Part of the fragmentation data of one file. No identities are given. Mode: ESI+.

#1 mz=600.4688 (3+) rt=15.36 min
peak_mz = np.array([133.0862, 138.1656, 164.9301, 172.1590, 177.1122, 181.8563, 199.3611, 203.1754, 221.1379, 259.9818, 284.8894, 368.8264, 371.2295, 386.8365, 404.8475, 415.2541, 423.9233, 502.8278, 600.4698, 638.9124, 762.0555, 912.4984])
intensity = np.array([191, 13, 16, 14, 120, 14, 15, 14, 32, 17, 46, 25, 25, 259, 999, 388, 23, 34, 128, 25, 22, 26])

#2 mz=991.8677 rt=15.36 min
peak_mz = np.array([88.1123, 283.9648, 687.6277, 709.6171, 991.8667])
intensity = np.array([42, 22, 31, 32, 999])

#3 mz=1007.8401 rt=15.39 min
peak_mz = np.array([87.2129, 88.1122, 91.3752, 557.2407])
intensity = np.array([160, 230, 999, 214])

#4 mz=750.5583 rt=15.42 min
peak_mz = np.array([54.8694, 55.3374, 59.2509, 61.4647, 67.3110, 67.7345, 69.8300, 74.5500, 76.3355, 84.6395, 88.1121, 88.1344, 91.3746, 134.2336, 163.7707, 207.2208, 209.2773, 369.3481, 431.5473])
intensity = np.array([20, 16, 17, 15, 17, 16, 16, 16, 19, 19, 999, 24, 122, 20, 20, 20, 18, 21, 23])

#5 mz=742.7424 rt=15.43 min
peak_mz = np.array([209.1970, 237.8679, 245.2684, 272.2636, 402.7744, 426.8271, 448.8087, 510.6906, 510.7648, 528.7760, 546.7878])
intensity = np.array([66, 66, 61, 59, 64, 87, 71, 62, 425, 999, 679])

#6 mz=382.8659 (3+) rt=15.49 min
peak_mz = np.array([142.9483, 164.9300, 244.8963, 262.9069, 266.8781, 284.8888, 346.8445, 364.8556, 382.8658])
intensity = np.array([87, 634, 66, 185, 412, 999, 43, 45, 27])

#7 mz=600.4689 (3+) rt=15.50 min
peak_mz = np.array([133.0858, 133.9601, 177.1123, 194.4631, 221.1385, 253.6791, 284.8894, 286.9406, 301.7746, 303.5018, 306.8685, 311.4624, 318.6962, 327.1994, 386.8368, 404.8477, 415.2545, 502.8198, 600.4697, 931.7661, 1214.5488, 1798.1204])
intensity = np.array([251, 15, 168, 16, 33, 17, 42, 21, 20, 17, 24, 19, 20, 22, 280, 999, 416, 34, 79, 28, 29, 32])

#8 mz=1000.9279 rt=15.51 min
peak_mz = np.array([95.0857, 131.8243, 287.2414, 603.5280, 617.5504, 621.2718, 701.6429])
intensity = np.array([141, 114, 116, 619, 185, 151, 999])

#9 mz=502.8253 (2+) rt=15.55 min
peak_mz = np.array([88.1122, 88.5007, 91.3664, 147.8430, 164.9298, 262.9078, 266.8780, 284.8887, 288.8563, 306.8704, 368.8262, 382.8657, 386.8371, 404.8477, 600.1532, 686.4748, 756.9244])
intensity = np.array([211, 11, 66, 13, 221, 29, 209, 575, 13, 151, 274, 21, 999, 831, 13, 14, 18])

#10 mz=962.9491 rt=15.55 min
peak_mz = np.array([88.1122, 197.0506, 230.1516, 372.6896, 619.3997, 675.1297, 698.2190])
intensity = np.array([999, 37, 45, 52, 42, 42, 42])

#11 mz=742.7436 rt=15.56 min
peak_mz = np.array([56.8967, 426.8278, 446.3752, 448.8102, 510.7656, 528.7773, 546.7898, 654.8275])
intensity = np.array([45, 68, 59, 89, 389, 999, 677, 69])

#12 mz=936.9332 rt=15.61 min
peak_mz = np.array([79.0362, 88.1121, 114.9106, 179.7946, 255.1160, 263.2183, 537.4894, 635.5937, 663.6193, 718.2885])
intensity = np.array([54, 999, 56, 60, 75, 73, 78, 91, 114, 77])

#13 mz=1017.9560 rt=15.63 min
peak_mz = np.array([95.0858, 100.9026, 131.0478, 298.0459, 311.9042, 437.4742, 537.7384, 541.4779, 542.7924, 605.5398, 621.2459, 716.6577, 717.6672, 718.6647, 779.5682, 780.7594])
intensity = np.array([167, 125, 138, 155, 126, 160, 160, 240, 168, 327, 144, 605, 999, 846, 156, 168])

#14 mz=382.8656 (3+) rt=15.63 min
peak_mz = np.array([142.9481, 164.9301, 244.8963, 262.9069, 266.8782, 284.8889, 346.8454, 364.8563, 382.8638])
intensity = np.array([70, 664, 56, 183, 431, 999, 45, 38, 31])

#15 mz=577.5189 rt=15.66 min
peak_mz = np.array([80.0655, 90.0993, 95.0859, 109.1011, 492.0331, 525.1310, 577.5137])
intensity = np.array([92, 126, 170, 183, 132, 117, 999])

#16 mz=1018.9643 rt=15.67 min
peak_mz = np.array([74.0966, 75.0195, 328.9920, 342.9671, 376.0757, 485.4228, 531.3608, 595.7132])
intensity = np.array([999, 151, 157, 149, 151, 164, 179, 174])

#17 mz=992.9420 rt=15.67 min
peak_mz = np.array([78.9881, 183.0351, 200.0105, 288.2987, 447.9858, 650.5248])
intensity = np.array([634, 816, 793, 999, 850, 792])

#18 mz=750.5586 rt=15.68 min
peak_mz = np.array([59.0495, 68.8823, 88.1122, 223.7610, 264.1463, 292.7308, 520.6319])
intensity = np.array([30, 18, 999, 21, 22, 23, 24])

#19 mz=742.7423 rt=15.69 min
peak_mz = np.array([59.0495, 66.0160, 67.0275, 136.0730, 141.0237, 150.1987, 304.0334, 313.8332, 510.7693, 528.7009, 528.7781, 546.7889])
intensity = np.array([80, 49, 43, 55, 54, 59, 53, 62, 388, 77, 999, 701])

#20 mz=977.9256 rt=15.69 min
peak_mz = np.array([81.0833, 191.1076, 621.1144, 704.6641, 910.4626])
intensity = np.array([623, 666, 800, 999, 832])

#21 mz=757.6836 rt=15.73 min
peak_mz = np.array([77.0101, 195.9784, 273.9717, 327.1748, 389.3374, 390.2206, 550.1194, 757.6868])
intensity = np.array([119, 142, 150, 135, 231, 148, 184, 999])

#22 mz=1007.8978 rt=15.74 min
peak_mz = np.array([76.0344, 88.1120, 529.6884, 576.5267, 609.0950, 1007.8964])
intensity = np.array([47, 188, 55, 62, 64, 999])

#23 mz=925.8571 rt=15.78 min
peak_mz = np.array([67.0915, 133.1722, 181.0707, 285.0614, 300.0898, 434.2057, 548.0743, 595.9097, 925.8574])
intensity = np.array([17, 23, 24, 22, 22, 23, 23, 28, 999])

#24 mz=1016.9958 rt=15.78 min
peak_mz = np.array([88.1122, 89.9711, 653.9768, 666.5300])
intensity = np.array([999, 56, 86, 65])

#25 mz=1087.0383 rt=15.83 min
peak_mz = np.array([88.1121, 105.8777, 174.2188, 353.3977, 763.6053, 922.2961, 1011.2983])
intensity = np.array([999, 27, 34, 32, 37, 32, 38])

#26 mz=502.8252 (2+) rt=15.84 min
peak_mz = np.array([82.1874, 88.1121, 95.2607, 117.4122, 164.9302, 177.3622, 184.5423, 216.1023, 236.1304, 238.3978, 262.9069, 264.2672, 266.8781, 284.8892, 288.8619, 306.8709, 368.8261, 382.8642, 386.8371, 404.8481, 411.0068, 466.7967])
intensity = np.array([13, 209, 11, 11, 240, 11, 11, 13, 12, 11, 48, 21, 213, 548, 17, 102, 227, 27, 999, 720, 12, 13])

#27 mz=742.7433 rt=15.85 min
peak_mz = np.array([59.0493, 200.1525, 236.2952, 379.0144, 510.7660, 528.7799, 546.7875])
intensity = np.array([61, 57, 53, 63, 512, 999, 571])

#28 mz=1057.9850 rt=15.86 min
peak_mz = np.array([91.3663, 165.6670, 187.3332, 207.0247, 410.3683, 506.4683])
intensity = np.array([999, 216, 219, 217, 232, 260])

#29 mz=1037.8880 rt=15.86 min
peak_mz = np.array([113.0658, 126.0766, 173.1904, 192.0388, 241.8834, 273.7564, 535.0724])
intensity = np.array([790, 744, 827, 999, 872, 851, 886])

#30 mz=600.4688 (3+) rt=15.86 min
peak_mz = np.array([132.5535, 133.0860, 164.9293, 168.1504, 177.1120, 191.6644, 221.1385, 232.6797, 246.7937, 275.5640, 284.8883, 328.7804, 366.4690, 368.8273, 386.8366, 404.8477, 415.2545, 600.4720, 690.6827])
intensity = np.array([14, 243, 33, 18, 108, 17, 29, 20, 20, 23, 37, 29, 26, 39, 346, 999, 511, 112, 31])

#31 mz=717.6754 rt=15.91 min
peak_mz = np.array([71.9644, 81.0697, 197.8316, 621.5078, 717.6749])
intensity = np.array([142, 126, 138, 155, 999])

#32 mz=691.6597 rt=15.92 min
peak_mz = np.array([51.5755, 59.3652, 63.6278, 64.9734, 65.7160, 91.3672, 100.4316, 367.5012, 529.8328, 691.6591])
intensity = np.array([94, 115, 112, 98, 106, 206, 112, 158, 154, 999])

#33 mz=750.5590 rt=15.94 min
peak_mz = np.array([56.2323, 59.0495, 64.2997, 81.5723, 82.6055, 88.1121, 88.8541, 122.4234, 145.8877])
intensity = np.array([18, 14, 19, 18, 19, 999, 16, 18, 18])

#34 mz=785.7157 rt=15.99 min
peak_mz = np.array([59.0401, 59.0495, 110.9563, 314.7810, 417.3714, 785.7161])
intensity = np.array([77, 95, 98, 99, 152, 999])

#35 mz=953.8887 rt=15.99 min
peak_mz = np.array([76.1063, 115.9903, 257.7103, 353.8401, 783.5097, 953.8863])
intensity = np.array([22, 26, 25, 27, 32, 999])

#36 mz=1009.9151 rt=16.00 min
peak_mz = np.array([87.9759, 144.1263, 340.2605, 367.3631, 1009.9158])
intensity = np.array([55, 49, 58, 65, 999])

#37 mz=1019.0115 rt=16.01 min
peak_mz = np.array([88.1122, 132.8230, 179.7932, 466.9688, 629.3782, 745.6998])
intensity = np.array([999, 39, 42, 45, 49, 53])

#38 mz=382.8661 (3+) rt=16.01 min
peak_mz = np.array([142.9480, 164.9300, 244.8960, 262.9070, 266.8781, 284.8888, 346.8447, 364.8547, 382.8668])
intensity = np.array([92, 661, 52, 176, 432, 999, 42, 50, 30])

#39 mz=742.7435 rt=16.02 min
peak_mz = np.array([59.0496, 134.1142, 153.0610, 197.8270, 391.3043, 408.8185, 426.8303, 510.7666, 528.7784, 546.7886, 696.7897])
intensity = np.array([41, 44, 47, 57, 63, 63, 189, 403, 999, 469, 58])

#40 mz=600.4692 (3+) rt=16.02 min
peak_mz = np.array([133.0860, 157.3833, 177.1118, 221.1387, 224.3847, 282.8496, 284.8895, 352.5864, 371.2355, 386.8374, 404.8479, 404.9050, 406.1208, 415.2542, 438.5992, 502.8270, 600.4708, 1196.2615, 1403.6761])
intensity = np.array([177, 16, 91, 27, 17, 21, 46, 20, 22, 217, 999, 35, 22, 564, 22, 33, 129, 28, 31])

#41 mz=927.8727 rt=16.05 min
peak_mz = np.array([83.9933, 108.8471, 256.8852, 381.4202, 470.3631, 542.5042, 619.7357, 715.9539, 728.5995, 753.4564, 927.8703])
intensity = np.array([55, 54, 58, 55, 78, 82, 60, 62, 66, 76, 999])

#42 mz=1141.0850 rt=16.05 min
peak_mz = np.array([82.5225, 88.1121, 103.7037, 141.2151, 150.3806])
intensity = np.array([35, 999, 38, 45, 41])

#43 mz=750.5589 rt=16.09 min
peak_mz = np.array([59.0496, 88.1122, 198.0637, 206.7640, 345.1605])
intensity = np.array([27, 999, 20, 25, 25])

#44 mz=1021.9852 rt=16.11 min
peak_mz = np.array([111.1161, 207.8791, 219.1639, 522.4717, 579.5199, 606.5496, 607.5569, 672.2911, 719.6763, 720.6823, 721.6962, 747.7179, 748.7185, 759.1117, 975.4880])
intensity = np.array([188, 211, 213, 239, 235, 217, 999, 245, 267, 818, 401, 208, 251, 211, 252])

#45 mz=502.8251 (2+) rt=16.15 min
peak_mz = np.array([73.9281, 76.1608, 88.1121, 164.9298, 233.4244, 243.8363, 262.9066, 266.8781, 284.8887, 288.8587, 306.8704, 332.6314, 362.8456, 364.8562, 368.8271, 382.8677, 386.8368, 404.8473, 404.9031, 519.5521, 824.5656, 997.5244])
intensity = np.array([13, 12, 256, 270, 15, 13, 17, 187, 682, 51, 162, 13, 14, 26, 288, 16, 999, 792, 18, 14, 17, 16])

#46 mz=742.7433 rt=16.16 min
peak_mz = np.array([59.0496, 139.9218, 162.9334, 176.9666, 217.8302, 238.8501, 310.3763, 426.8283, 448.8081, 488.7773, 510.7661, 528.7776, 546.7865])
intensity = np.array([70, 57, 52, 50, 68, 57, 59, 229, 57, 58, 302, 999, 571])

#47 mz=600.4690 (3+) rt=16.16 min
peak_mz = np.array([133.0859, 143.8903, 149.7206, 164.9303, 177.1126, 178.4495, 221.1369, 284.8900, 386.8376, 404.8470, 415.2535, 502.8291, 600.4710, 651.6099, 671.4014, 702.9627, 927.7894, 996.0040, 1426.2317])
intensity = np.array([249, 15, 17, 21, 166, 17, 28, 92, 281, 999, 484, 39, 82, 23, 24, 27, 27, 27, 29])

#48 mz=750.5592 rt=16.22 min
peak_mz = np.array([88.1122, 91.0431, 288.0214, 346.4025, 539.4089, 543.1185])
intensity = np.array([999, 19, 22, 20, 21, 23])

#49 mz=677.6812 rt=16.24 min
peak_mz = np.array([57.0337, 57.0702, 59.0492, 71.0857, 74.0421, 85.1012, 614.3981, 677.6722])
intensity = np.array([367, 550, 88, 999, 91, 515, 110, 503])

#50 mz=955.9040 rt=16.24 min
peak_mz = np.array([167.8442, 187.2003, 473.7917, 955.9069])
intensity = np.array([40, 44, 46, 999])

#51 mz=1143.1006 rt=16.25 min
peak_mz = np.array([88.1121, 103.5250, 139.2659, 295.8050, 744.7163])
intensity = np.array([999, 28, 28, 34, 40])

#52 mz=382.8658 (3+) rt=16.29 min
peak_mz = np.array([142.9480, 164.9300, 244.8959, 262.9067, 266.8782, 284.8888, 346.8452, 364.8546, 382.8647])
intensity = np.array([96, 676, 63, 184, 456, 999, 40, 51, 28])

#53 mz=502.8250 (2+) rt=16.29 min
peak_mz = np.array([88.1122, 94.8597, 164.9298, 190.2369, 196.1114, 262.9075, 266.8778, 284.8886, 288.8606, 306.8710, 364.8570, 368.8263, 375.5863, 382.8661, 386.8371, 404.8476, 483.4808])
intensity = np.array([221, 11, 210, 10, 11, 22, 169, 495, 17, 128, 13, 230, 11, 20, 999, 659, 12])

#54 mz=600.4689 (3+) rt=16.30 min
peak_mz = np.array([133.0858, 133.1257, 177.1119, 180.1966, 180.2133, 186.2706, 190.8625, 193.5232, 201.7013, 221.1384, 225.1058, 284.8881, 386.8364, 404.8477, 415.2542, 429.2380, 600.4709, 1691.5448])
intensity = np.array([297, 16, 137, 20, 21, 19, 18, 20, 22, 23, 24, 89, 289, 999, 508, 29, 131, 37])

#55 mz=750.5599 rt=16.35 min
peak_mz = np.array([88.1121, 115.1318, 138.8863, 174.1710, 216.0473, 346.7752, 627.3390])
intensity = np.array([999, 19, 17, 18, 19, 18, 19])

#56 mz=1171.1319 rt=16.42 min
peak_mz = np.array([88.1121, 155.8265, 447.2233, 476.7302, 478.9338, 479.4773, 546.8376, 947.6611])
intensity = np.array([999, 80, 70, 79, 88, 78, 69, 86])

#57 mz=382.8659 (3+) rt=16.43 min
peak_mz = np.array([91.3744, 142.9480, 164.9301, 244.8960, 262.9067, 266.8781, 284.8889, 346.8439, 364.8556, 382.8651])
intensity = np.array([14, 91, 695, 67, 181, 446, 999, 30, 48, 19])

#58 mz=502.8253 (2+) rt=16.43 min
peak_mz = np.array([88.1122, 116.3998, 164.9300, 192.3794, 229.1094, 262.9070, 266.8781, 284.8887, 288.8602, 306.8709, 368.8264, 382.8637, 386.8370, 404.8474, 413.0695, 452.7263, 542.7383, 873.2926, 877.1998])
intensity = np.array([254, 11, 225, 15, 11, 13, 174, 556, 21, 109, 246, 17, 999, 739, 12, 11, 11, 14, 13])

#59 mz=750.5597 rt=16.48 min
peak_mz = np.array([88.1121, 150.8824, 403.7032, 442.9552, 458.0590, 607.0160, 649.7558])
intensity = np.array([999, 19, 22, 27, 24, 20, 22])

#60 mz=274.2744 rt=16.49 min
peak_mz = np.array([91.3742, 274.2740])
intensity = np.array([14, 999])

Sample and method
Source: Homo sapiens
MS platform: Thermo Q Exactive Orbitrap
Strain: 22Rv1
Extract: butanol-methanol 1:1
Genotype: THEM6 knockout 1 (CRISPR)
Material: prostate cancer cells
Sample: condition: 22rv1_T6_KO1; chromatography: Reversed phase; Acquity CSH C18 (100 x 2.1mm, 1.7um)
Study: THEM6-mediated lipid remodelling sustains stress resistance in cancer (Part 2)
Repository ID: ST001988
